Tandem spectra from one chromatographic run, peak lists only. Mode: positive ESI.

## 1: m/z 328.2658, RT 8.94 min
```text
75.0254 ... 41
98.9828 ... 4
117.0729 ... 100
174.9915 ... 9
176.9929 ... 6
177.0062 ... 3
246.9255 ... 4
268.8950 ... 5
286.2169 ... 22
287.2203 ... 9
328.2673 ... 62
```

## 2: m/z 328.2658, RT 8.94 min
```text
75.0254 ... 100
76.0258 ... 3
98.9832 ... 4
117.0723 ... 24
176.9883 ... 2
242.2286 ... 4
275.1998 ... 3
286.2173 ... 18
```

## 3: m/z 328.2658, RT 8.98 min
```text
75.0256 ... 50
98.9846 ... 19
117.0725 ... 100
123.9409 ... 4
174.9935 ... 6
176.9882 ... 2
219.1692 ... 3
253.0016 ... 3
286.2188 ... 39
328.2651 ... 69
```

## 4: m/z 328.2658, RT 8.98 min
```text
57.0688 ... 10
59.0482 ... 3
75.0251 ... 100
98.9823 ... 21
117.0736 ... 50
117.1152 ... 3
118.0329 ... 3
286.2192 ... 47
```

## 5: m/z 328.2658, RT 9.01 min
```text
75.0257 ... 54
117.0725 ... 100
176.9876 ... 8
265.1284 ... 5
283.1746 ... 2
286.2197 ... 22
328.2664 ... 74
```

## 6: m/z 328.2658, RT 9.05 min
```text
43.0537 ... 3
75.0251 ... 54
98.9820 ... 15
117.0730 ... 96
284.7527 ... 4
286.2177 ... 23
328.2676 ... 100
```

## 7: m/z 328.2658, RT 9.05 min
```text
75.0253 ... 100
98.9848 ... 8
117.0715 ... 23
286.2188 ... 42
```

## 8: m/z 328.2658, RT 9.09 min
```text
43.0536 ... 4
71.0852 ... 3
75.0254 ... 100
76.0251 ... 3
95.0836 ... 4
98.9834 ... 4
117.0732 ... 36
286.2185 ... 21
```

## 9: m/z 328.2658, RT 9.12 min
```text
75.0252 ... 68
98.9845 ... 14
117.0719 ... 100
176.9880 ... 7
286.2186 ... 17
328.2666 ... 62
```

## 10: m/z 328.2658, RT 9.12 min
```text
75.0255 ... 100
85.0985 ... 3
98.9839 ... 6
117.0724 ... 37
242.2286 ... 4
286.2176 ... 12
```

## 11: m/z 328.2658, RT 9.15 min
```text
57.0681 ... 2
64.9771 ... 4
75.0255 ... 36
76.0259 ... 3
98.9843 ... 8
117.0717 ... 91
174.9936 ... 3
175.9963 ... 2
176.9909 ... 5
286.2187 ... 27
328.2662 ... 100
```

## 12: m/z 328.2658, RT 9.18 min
```text
46.9930 ... 4
75.0253 ... 60
98.9842 ... 12
117.0730 ... 100
124.9227 ... 3
174.9903 ... 4
176.9881 ... 4
252.9904 ... 3
286.2191 ... 50
328.2668 ... 72
```

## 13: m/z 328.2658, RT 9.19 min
```text
75.0254 ... 100
98.9830 ... 4
117.0735 ... 30
286.2189 ... 22
```

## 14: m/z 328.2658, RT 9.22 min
```text
75.0252 ... 54
98.9827 ... 17
117.0725 ... 95
129.9882 ... 3
174.9901 ... 4
176.9873 ... 5
286.2192 ... 42
328.2656 ... 100
```

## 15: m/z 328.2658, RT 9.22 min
```text
57.0682 ... 7
59.0485 ... 4
71.0847 ... 4
75.0253 ... 100
83.0858 ... 3
85.1009 ... 5
98.9822 ... 6
117.0725 ... 18
286.2192 ... 16
```

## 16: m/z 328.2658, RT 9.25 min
```text
57.0704 ... 3
74.0406 ... 6
75.0256 ... 100
98.9823 ... 10
117.0733 ... 38
176.9898 ... 2
229.1035 ... 3
286.2181 ... 23
```

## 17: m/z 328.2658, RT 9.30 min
```text
75.0252 ... 52
98.9816 ... 5
117.0727 ... 100
118.0710 ... 4
174.9916 ... 9
176.9904 ... 9
286.2188 ... 10
286.2712 ... 2
328.2660 ... 83
```

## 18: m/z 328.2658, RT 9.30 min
```text
75.0252 ... 100
98.9851 ... 14
117.0734 ... 32
286.2189 ... 24
310.2123 ... 3
```

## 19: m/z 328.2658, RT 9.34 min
```text
75.0254 ... 50
98.9843 ... 7
106.9482 ... 5
117.0729 ... 100
176.9922 ... 4
286.2193 ... 15
328.2636 ... 92
```

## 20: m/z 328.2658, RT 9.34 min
```text
57.0681 ... 5
71.0847 ... 4
75.0256 ... 100
98.9840 ... 22
117.0741 ... 30
242.2291 ... 4
286.2189 ... 24
287.2194 ... 3
```

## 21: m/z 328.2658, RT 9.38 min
```text
75.0253 ... 44
75.0938 ... 3
98.9844 ... 24
117.0734 ... 69
251.0046 ... 4
251.9967 ... 4
282.2216 ... 4
286.2175 ... 12
328.2661 ... 100
```

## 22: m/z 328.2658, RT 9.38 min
```text
59.0495 ... 3
71.0855 ... 7
75.0255 ... 100
76.0246 ... 3
98.9834 ... 4
117.0725 ... 32
286.2180 ... 17
286.3005 ... 4
```

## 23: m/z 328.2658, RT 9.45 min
```text
46.9954 ... 4
75.0254 ... 62
117.0729 ... 100
118.0709 ... 6
174.9933 ... 6
246.8604 ... 2
284.7352 ... 3
286.2192 ... 36
328.2674 ... 100
```

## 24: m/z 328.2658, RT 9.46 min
```text
43.0539 ... 3
46.9954 ... 4
57.0683 ... 7
59.0482 ... 2
71.0846 ... 3
75.0258 ... 100
98.9837 ... 21
117.0711 ... 41
286.2166 ... 34
```

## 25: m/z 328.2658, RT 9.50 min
```text
75.0253 ... 75
98.9815 ... 5
101.0694 ... 9
117.0724 ... 100
174.9891 ... 8
175.9934 ... 12
252.9961 ... 2
286.2203 ... 33
328.2675 ... 66
```

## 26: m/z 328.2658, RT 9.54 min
```text
75.0251 ... 22
101.0693 ... 4
107.9655 ... 3
113.0622 ... 6
117.0723 ... 100
174.9890 ... 6
176.9892 ... 4
214.9124 ... 4
286.2189 ... 54
328.2657 ... 88
```

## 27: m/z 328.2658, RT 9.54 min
```text
75.0253 ... 100
76.0249 ... 6
98.9835 ... 3
117.0733 ... 30
198.1815 ... 5
242.2337 ... 5
286.2188 ... 25
```

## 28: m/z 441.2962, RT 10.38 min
```text
315.1569 ... 48
441.2961 ... 100
```

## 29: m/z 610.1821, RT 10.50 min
```text
147.0651 ... 6
221.0824 ... 23
222.0850 ... 2
266.9998 ... 6
281.0502 ... 21
355.0690 ... 100
356.0687 ... 6
371.0974 ... 9
415.0355 ... 4
489.0560 ... 4
577.1239 ... 8
610.1856 ... 18
```

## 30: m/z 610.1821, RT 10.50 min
```text
73.0463 ... 100
147.0651 ... 30
205.0171 ... 2
207.0311 ... 7
221.0844 ... 37
250.9660 ... 2
265.0223 ... 3
266.9980 ... 47
267.9954 ... 8
281.0506 ... 27
282.0529 ... 3
326.9655 ... 10
339.0373 ... 3
341.0176 ... 5
355.0701 ... 15
400.9845 ... 19
```

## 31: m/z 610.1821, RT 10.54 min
```text
73.0472 ... 3
147.0655 ... 4
221.0837 ... 22
222.0845 ... 3
267.0015 ... 8
281.0498 ... 24
282.0439 ... 3
295.1047 ... 4
339.0312 ... 2
355.0703 ... 100
356.0714 ... 10
371.0965 ... 2
415.0361 ... 4
489.0609 ... 2
569.1476 ... 3
578.1237 ... 3
610.1837 ... 15
```

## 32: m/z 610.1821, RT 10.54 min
```text
45.0145 ... 4
73.0465 ... 100
73.0738 ... 4
147.0649 ... 43
148.0662 ... 5
208.0322 ... 4
221.0840 ... 31
265.0213 ... 4
266.9432 ... 2
266.9998 ... 65
268.0006 ... 6
281.0487 ... 32
282.0474 ... 2
282.2390 ... 2
304.7832 ... 5
326.9663 ... 15
339.0312 ... 3
355.0695 ... 18
356.0717 ... 5
400.9861 ... 12
```

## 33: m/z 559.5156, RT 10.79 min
```text
101.0690 ... 15
217.1117 ... 4
346.1053 ... 1
557.5302 ... 3
559.5139 ... 100
```

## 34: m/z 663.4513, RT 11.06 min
```text
57.0689 ... 6
327.0787 ... 5
383.1392 ... 15
439.2035 ... 58
495.2651 ... 100
496.2690 ... 4
551.3246 ... 15
607.3981 ... 2
```

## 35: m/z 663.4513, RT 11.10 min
```text
57.0694 ... 15
147.1152 ... 2
327.0722 ... 2
383.1402 ... 8
439.2015 ... 63
440.2126 ... 4
495.2644 ... 100
496.2438 ... 3
551.3282 ... 15
607.4000 ... 2
```

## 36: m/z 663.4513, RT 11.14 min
```text
41.0379 ... 5
57.0687 ... 15
149.0959 ... 7
284.2684 ... 2
383.1425 ... 9
439.2020 ... 51
440.1991 ... 7
495.2648 ... 100
496.0554 ... 3
551.3288 ... 11
```

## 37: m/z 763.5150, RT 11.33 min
```text
42.0327 ... 2
59.0594 ... 23
60.0435 ... 15
101.0701 ... 100
```

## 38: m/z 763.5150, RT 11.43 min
```text
59.0595 ... 20
60.0431 ... 13
101.0700 ... 100
```

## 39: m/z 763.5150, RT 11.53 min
```text
59.0596 ... 26
60.0436 ... 13
101.0704 ... 100
160.1209 ... 3
```

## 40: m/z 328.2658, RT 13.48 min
```text
60.0566 ... 3
75.0256 ... 43
117.0295 ... 3
117.0733 ... 100
245.8685 ... 3
246.8636 ... 50
286.2199 ... 21
286.8507 ... 3
328.2665 ... 68
```

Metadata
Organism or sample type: Penicillium atrosanguineum
Instrument: 6545 Q-TOF LC/MS
Study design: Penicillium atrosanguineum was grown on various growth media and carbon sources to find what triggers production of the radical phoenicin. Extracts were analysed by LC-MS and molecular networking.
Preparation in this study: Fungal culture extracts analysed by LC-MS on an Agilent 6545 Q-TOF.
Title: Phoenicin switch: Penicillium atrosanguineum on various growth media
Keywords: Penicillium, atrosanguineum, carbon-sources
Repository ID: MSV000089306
